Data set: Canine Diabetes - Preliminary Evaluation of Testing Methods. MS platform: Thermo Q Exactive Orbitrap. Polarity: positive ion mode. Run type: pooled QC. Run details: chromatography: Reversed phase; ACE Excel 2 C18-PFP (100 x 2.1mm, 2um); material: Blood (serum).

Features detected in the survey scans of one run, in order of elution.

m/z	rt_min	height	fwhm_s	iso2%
111.0379	14.17	5.6e5	9	-
300.2890	14.17	1.5e5	4	-
703.5729	14.17	2.5e5	112	-
322.2943	14.18	5.5e5	3	-
203.1061	14.18	4.3e5	2	-
318.0624	14.18	1.4e5	2	-
305.2677	14.18	3.4e5	3	-
91.0083	14.18	2.8e5	2	-
322.2368	14.18	2.3e5	2	-
161.0957	14.18	1.8e5	2	-
255.2311	14.18	1.2e5	3	-
208.0794	14.18	1.1e5	2	-
89.0081	14.19	6.3e5	1	-
327.2497	14.19	3.2e5	2	-
228.5927	14.19	1.3e5	2	-
126.1026	14.19	1.2e5	1	-
219.6066	14.19	8.9e4	2	-
308.2212	14.20	1.2e5	2	-
89.0081	14.21	5.8e5	1	-
91.0083	14.21	2.9e5	2	-
213.1843	14.21	1.8e5	4	-
70.9910	14.21	1.6e5	10	-
228.2680	14.22	2.2e5	4	-
128.1180	14.23	1.4e5	2	-
109.0225	14.24	5.2e5	2	-
283.2624	14.25	2.0e5	3	-
92.0064	14.25	9.7e4	3	-
89.0081	14.26	6.0e5	3	-
111.0533	14.26	1.9e5	3	-
704.5760	14.26	1.2e5	92	-
103.0864	14.27	2.3e5	1	-
128.1181	14.28	1.4e5	2	-
84.0576	14.28	9.1e4	3	-
89.0081	14.28	5.8e5	1	-
261.2418	14.28	2.2e5	2	-
251.1999	14.28	3.6e5	2	-
283.2239	14.28	1.5e5	3	-
139.0750	14.29	1.2e5	3	-
110.9894	14.29	2.9e5	15	-
219.1738	14.30	5.2e5	2	-
89.0081	14.30	5.1e5	1	-
502.3726	14.30	1.3e5	3	-
109.0225	14.30	5.5e5	6	-
91.0084	14.31	3.3e5	8	-
111.9848	14.31	9.9e4	7	-
89.0081	14.31	6.1e5	1	-
92.0063	14.31	9.9e4	4	-
111.0378	14.32	4.7e5	3	-
269.2468	14.33	2.1e5	3	-
420.7517	14.33	1.3e5	15	-
92.5032	14.33	2.6e5	16	-
81.5204	14.33	6.5e5	5	-
283.2623	14.33	1.5e5	2	-
70.9910	14.35	1.7e5	3	-
458.3466	14.35	2.0e5	4	-
89.0081	14.38	5.8e5	4	-
91.0082	14.38	2.6e5	1	-
343.2847	14.38	1.9e5	82	-
92.0062	14.38	1.1e5	3	-
128.1180	14.39	1.4e5	3	-
99.0137	14.39	1.2e5	25	-
91.0083	14.39	3.0e5	2	-
92.0063	14.40	1.1e5	2	-
110.8968	14.40	9.0e4	3	-
310.3093	14.40	1.8e5	2	-
109.0225	14.40	4.9e5	21	-
328.3200	14.40	2.2e5	2	-
70.9910	14.41	1.5e5	3	-
419.2766	14.41	1.2e5	4	-
429.3719	14.41	9.0e4	40	-
126.1026	14.42	1.5e5	4	-
414.3203	14.42	2.7e5	4	-
804.5503	14.43	2.1e5	69	-
794.6033	14.43	1.1e5	23	-
111.0508	14.44	2.9e5	65	-
81.5204	14.44	5.5e5	2	-
283.2624	14.44	4.9e5	2	-
92.5031	14.45	2.6e5	2	-
478.3291	14.46	9.3e4	41	-
89.0081	14.46	5.5e5	1	-
128.1180	14.46	1.4e5	2	-
140.0816	14.46	1.3e5	2	-
110.9890	14.46	2.9e5	12	-
113.0705	14.46	2.8e5	3	-
111.1422	14.46	1.1e5	2	-
81.5204	14.47	5.3e5	1	-
227.2000	14.48	1.7e5	5	-
89.0081	14.48	5.7e5	1	-
614.4824	14.48	1.0e5	5	-
370.2941	14.49	2.5e5	4	-
81.5204	14.50	5.1e5	4	-
419.7474	14.50	2.1e5	57	-
92.0064	14.50	1.2e5	4	-
375.2496	14.50	1.4e5	3	-
91.0084	14.50	3.2e5	5	-
328.3200	14.51	1.6e5	3	-
310.3095	14.51	1.9e5	2	-
91.0082	14.52	2.4e5	1	-
140.0816	14.52	1.6e5	2	-
277.1792	14.53	6.3e5	3	-
262.1431	14.53	2.8e5	3	-
420.2485	14.53	1.1e5	3	-
90.5258	14.53	5.8e5	16	-
92.5032	14.53	2.7e5	21	-
92.0059	14.53	9.6e4	3	-
84.0637	14.53	5.7e5	51	-
70.9910	14.53	1.7e5	18	-
420.7523	14.53	1.3e5	32	-
111.9871	14.53	1.2e5	75	-
177.1131	14.53	9.0e4	33	-
570.4567	14.54	1.7e5	5	-
89.0081	14.54	5.1e5	4	-
92.0062	14.54	1.1e5	2	-
134.0317	14.55	9.7e4	41	-
89.0081	14.56	5.7e5	2	-
91.0084	14.56	3.3e5	3	-
221.1531	14.56	1.2e5	3	-
126.1025	14.56	1.5e5	1	-
468.3886	14.57	1.5e5	2	-
89.5066	14.57	7.4e5	3	-
283.2624	14.57	3.8e5	2	-
805.5535	14.57	1.2e5	61	-
92.0064	14.58	9.3e4	1	-
365.1348	14.58	3.4e5	7	-
343.1531	14.59	3.0e5	3	-
163.0750	14.59	6.1e5	7	-
360.1796	14.59	2.0e5	3	-
89.0081	14.60	4.9e5	3	-
794.6135	14.60	1.1e5	1	-
421.3513	14.60	9.5e4	7	-
113.0705	14.61	4.9e5	2	-
103.0865	14.61	4.6e5	2	-
128.1180	14.61	2.3e5	1	-
126.1025	14.61	2.2e5	1	-
140.0816	14.61	2.0e5	1	-
153.1133	14.61	9.1e4	1	-
526.4304	14.61	2.9e5	6	-
794.6035	14.61	1.3e5	8	-
92.0061	14.62	1.0e5	3	-
403.2468	14.63	2.1e5	7	-
443.2397	14.64	9.5e4	8	-
112.0503	14.64	1.2e5	12	-
103.0864	14.65	3.3e5	2	-
424.3623	14.65	2.4e5	3	-
92.0062	14.65	9.1e4	2	-
111.0511	14.65	2.8e5	12	-
89.5066	14.66	6.7e5	4	-
111.1426	14.66	1.2e5	1	-
110.8969	14.66	1.0e5	2	-
112.0481	14.66	1.2e5	69	-
110.8997	14.66	9.5e4	1	-
92.0062	14.66	9.9e4	1	-
299.2573	14.67	1.0e5	6	-
408.7459	14.67	1.4e5	58	-
482.4042	14.67	5.3e5	7	-
767.5813	14.67	1.0e5	19	-
89.0081	14.68	5.5e5	4	-
89.5066	14.69	7.3e5	4	-
487.3599	14.69	1.6e5	4	-
483.4076	14.69	1.6e5	6	-
768.5906	14.70	9.3e4	11	-
109.0225	14.71	4.0e5	12	-
275.2574	14.71	2.0e5	2	-
297.2398	14.71	1.3e5	3	-
210.0667	14.71	1.1e5	2	-
313.1425	14.71	3.9e5	2	-
209.0690	14.71	3.3e5	2	-
91.0084	14.71	3.3e5	11	-
301.1402	14.71	1.3e5	2	-
190.0495	14.71	9.3e4	2	-
229.5823	14.72	3.9e5	2	-
230.5798	14.72	1.5e5	2	-
160.9826	14.72	1.3e5	45	-
794.6012	14.72	1.0e5	1	-
380.3361	14.73	4.4e5	2	-
363.3094	14.73	1.5e5	3	-
228.2316	14.73	2.3e5	3	-
385.2914	14.73	1.9e5	3	-
111.5188	14.74	7.0e5	4	-
89.5066	14.75	5.9e5	4	-
81.5204	14.75	3.9e5	6	-
99.0137	14.75	9.3e4	10	-
444.3369	14.75	9.0e4	4	-
794.6130	14.75	1.1e5	1	-
110.9893	14.75	2.8e5	11	-
831.5714	14.75	2.5e5	50	-
92.0062	14.75	9.7e4	1	-
443.3333	14.76	3.2e5	7	-
89.0081	14.77	4.8e5	2	-
421.3512	14.77	1.4e5	7	-
136.0867	14.77	1.2e5	46	-
140.0816	14.78	2.0e5	7	-
111.5188	14.79	6.4e5	5	-
256.2992	14.79	3.3e5	9	-
84.0637	14.80	6.3e5	18	-
141.5280	14.80	9.6e4	19	-
341.2653	14.81	3.2e5	3	-
319.2834	14.81	3.1e5	2	-
111.1425	14.81	9.4e4	1	-
89.5066	14.81	6.2e5	1	-
336.3098	14.81	6.0e5	2	-
371.1004	14.81	9.4e4	3	-
445.1191	14.81	5.5e5	3	27
463.1297	14.81	5.1e5	2	28
480.1563	14.81	4.4e5	2	28
223.0626	14.81	1.7e5	3	-
190.0709	14.81	1.6e5	3	-
297.0817	14.81	1.0e5	2	-
830.5676	14.82	4.0e5	52	-
485.1116	14.82	2.2e5	3	29
89.5066	14.82	6.0e5	8	-
87.0916	14.82	1.2e5	3	-
81.5204	14.83	3.1e5	7	-
91.0083	14.83	2.6e5	2	-
89.0081	14.84	5.0e5	4	-
70.9910	14.84	1.4e5	3	-
74.0600	14.84	6.2e5	10	-
399.3070	14.84	4.0e5	6	-
128.1181	14.84	1.9e5	1	-
112.0865	14.84	1.2e5	6	-
526.4306	14.84	1.0e5	7	-
377.3250	14.85	3.6e5	6	-
286.3097	14.85	3.2e5	4	-
91.0084	14.86	3.0e5	5	-
110.9899	14.86	2.9e5	11	-
89.0081	14.86	4.6e5	4	-
92.0063	14.87	1.1e5	5	-
110.0233	14.88	2.3e5	1	-
70.9910	14.90	1.4e5	3	-
111.1423	14.91	9.9e4	1	-
333.2988	14.91	3.8e5	6	-
275.2573	14.91	2.4e5	2	-
89.0081	14.92	4.5e5	1	-
151.0967	14.92	1.4e5	16	-
297.2399	14.92	1.1e5	3	-
103.0864	14.92	4.9e5	1	-
87.0553	14.92	1.8e5	2	-
92.0063	14.92	1.1e5	2	-
98.0712	14.92	9.9e4	27	-
445.7632	14.92	1.1e5	4	-
110.9904	14.93	2.6e5	3	-
113.0706	14.93	5.3e5	4	-
87.0916	14.93	1.9e5	2	-
355.2808	14.93	4.3e5	6	-
109.0224	14.93	3.4e5	15	-
92.0063	14.93	1.0e5	1	-
334.3026	14.93	9.2e4	5	-
83.0812	14.94	1.1e5	2	-
133.0757	14.94	1.5e5	16	-
149.0819	14.94	1.3e5	13	-
304.2982	14.95	2.6e5	3	-
71.0852	14.95	2.5e5	2	-
299.2562	14.95	1.7e5	3	-
111.0507	14.95	2.7e5	17	-
112.0494	14.95	1.1e5	7	-
111.0386	14.96	6.3e5	7	-
110.0233	14.96	3.3e5	82	-
81.5204	14.96	2.6e5	2	-
574.5751	14.96	1.7e5	3	-
74.0600	14.96	5.5e5	7	-
87.0916	14.96	1.4e5	2	-
121.0150	14.96	9.1e4	1	-
121.0231	14.97	4.5e5	7	-
71.0853	14.97	3.7e5	1	-
81.5204	14.97	2.8e5	2	-
84.0575	14.97	2.3e5	5	-
241.8837	14.97	1.7e5	2	-
125.5294	14.97	1.1e5	3	-
110.9877	14.97	2.0e5	3	-
92.0060	14.97	1.1e5	1	-
795.6057	14.98	1.2e5	2	-
160.9827	14.98	1.1e5	1	-
103.0501	14.98	2.5e5	392	-
408.7463	14.98	1.3e5	1	-
122.0218	14.98	1.0e5	1	-
91.0083	14.99	2.9e5	4	-
108.5176	14.99	2.3e5	34	-
120.5270	14.99	1.0e5	2	-
109.5154	14.99	1.2e5	4	-
767.5779	14.99	1.1e5	46	-
92.5030	14.99	2.3e5	1	-
81.5204	15.00	2.5e5	2	-
70.9910	15.00	1.8e5	6	-
83.0395	15.00	1.2e5	3	-
243.1893	15.00	1.1e5	1	-
421.2561	15.00	1.1e5	3	-
130.5332	15.00	9.2e4	1	-
732.5513	15.00	1.2e5	46	-
89.0080	15.01	4.9e5	4	-
92.5030	15.01	2.2e5	1	-
241.8837	15.01	1.3e5	2	-
89.5065	15.01	6.0e5	1	-
408.2486	15.01	1.6e5	6	-
112.0489	15.01	1.1e5	4	-
83.0410	15.01	1.0e5	4	-
87.0916	15.02	1.7e5	2	-
115.0863	15.02	9.6e4	2	-
443.3336	15.02	9.4e4	3	-
153.1131	15.02	9.0e4	1	-
84.0577	15.02	1.5e5	10	-
92.0061	15.02	1.1e5	3	-
93.5030	15.02	1.0e5	6	-
90.5258	15.02	3.4e5	7	-
92.5031	15.02	2.6e5	6	-
111.1165	15.03	2.4e5	2	-
120.5271	15.03	9.6e4	1	-
199.1686	15.04	4.0e5	3	-
242.1897	15.04	2.5e5	2	-
110.9909	15.04	2.2e5	2	-
403.2316	15.04	1.2e5	2	-
89.5066	15.05	4.8e5	3	-
81.5204	15.05	2.8e5	5	-
289.2726	15.05	1.3e5	4	-
70.9909	15.05	1.6e5	5	-
89.0080	15.06	4.8e5	2	-
91.0082	15.06	2.7e5	1	-
102.0659	15.06	9.5e4	33	-
110.9894	15.07	2.7e5	5	-
299.2569	15.08	1.3e5	3	-
89.0081	15.08	4.4e5	3	-
91.0080	15.08	3.1e5	1	-
90.5258	15.08	2.9e5	2	-
89.5072	15.09	3.8e5	1	-
399.3067	15.09	1.4e5	6	-
108.0683	15.09	1.3e5	3	-
377.3251	15.09	8.9e4	7	-
91.0055	15.10	1.3e5	2	-
128.1180	15.11	3.8e5	2	-
87.0916	15.11	2.0e5	5	-
149.0229	15.11	1.5e5	2	-
90.5258	15.11	2.9e5	24	-
81.5203	15.11	2.0e5	1	-
371.1819	15.11	1.7e5	2	-
349.1998	15.12	2.4e5	2	-
366.2263	15.12	1.3e5	2	-
81.0447	15.12	3.2e5	6	-
91.0083	15.12	2.7e5	3	-
111.9863	15.12	9.9e4	2	-
300.2889	15.14	3.2e5	3	-
89.0081	15.14	4.6e5	4	-
110.9894	15.14	2.7e5	6	-
92.5032	15.14	2.6e5	4	-
81.5204	15.14	2.3e5	2	-
432.7556	15.14	1.2e5	45	-
111.1428	15.14	9.3e4	1	-
103.0865	15.15	5.7e5	1	-
81.0447	15.15	3.3e5	4	-
87.0553	15.15	2.4e5	3	-
101.0344	15.15	1.2e5	3	-
119.0134	15.15	9.9e4	26	-
116.5239	15.15	9.5e4	2	-
91.0084	15.15	3.0e5	8	-
81.5204	15.17	2.4e5	2	-
766.5772	15.17	2.0e5	123	-
89.5066	15.19	5.1e5	8	-
125.0960	15.19	4.4e5	2	-
443.2395	15.19	2.2e5	2	-
438.2841	15.20	2.1e5	2	-
279.1585	15.20	1.6e5	5	-
143.1063	15.20	1.0e5	3	-
110.9893	15.21	2.7e5	20	-
89.0081	15.21	4.3e5	2	-
89.5072	15.22	3.7e5	1	-
81.5204	15.22	2.4e5	2	-
438.3782	15.23	1.1e5	4	-
81.5204	15.23	2.2e5	2	-
424.3044	15.23	1.5e5	2	-
445.7630	15.23	1.2e5	32	-
429.2603	15.24	3.0e5	2	-
91.0055	15.24	1.3e5	8	-
101.0345	15.24	1.2e5	2	-
92.0062	15.24	1.1e5	2	-
407.2782	15.24	6.5e5	2	6
140.0816	15.24	2.8e5	5	-
89.0081	15.24	4.5e5	3	-
149.0230	15.24	1.8e5	5	-
81.0448	15.25	2.7e5	4	-
87.0553	15.25	1.6e5	5	-
84.0637	15.26	6.6e5	8	-
92.5031	15.26	2.6e5	1	-
89.5066	15.27	4.5e5	6	-
81.5204	15.27	1.9e5	1	-
123.0792	15.27	1.3e5	3	-
92.5031	15.29	2.3e5	2	-
338.3406	15.29	1.8e5	2	-
70.9910	15.29	1.5e5	7	-
112.0504	15.29	1.3e5	10	-
86.0793	15.29	9.2e4	5	-
356.3512	15.29	2.5e5	2	-
87.0916	15.30	1.5e5	3	-
111.1422	15.30	1.1e5	2	-
110.8969	15.30	1.1e5	3	-
92.0063	15.31	1.1e5	3	-
91.0083	15.31	3.1e5	3	-
89.0081	15.31	4.4e5	5	-
81.5203	15.32	1.9e5	1	-
133.0757	15.32	1.4e5	21	-
91.0082	15.33	2.9e5	1	-
92.5031	15.33	2.3e5	3	-
92.0064	15.33	1.0e5	3	-
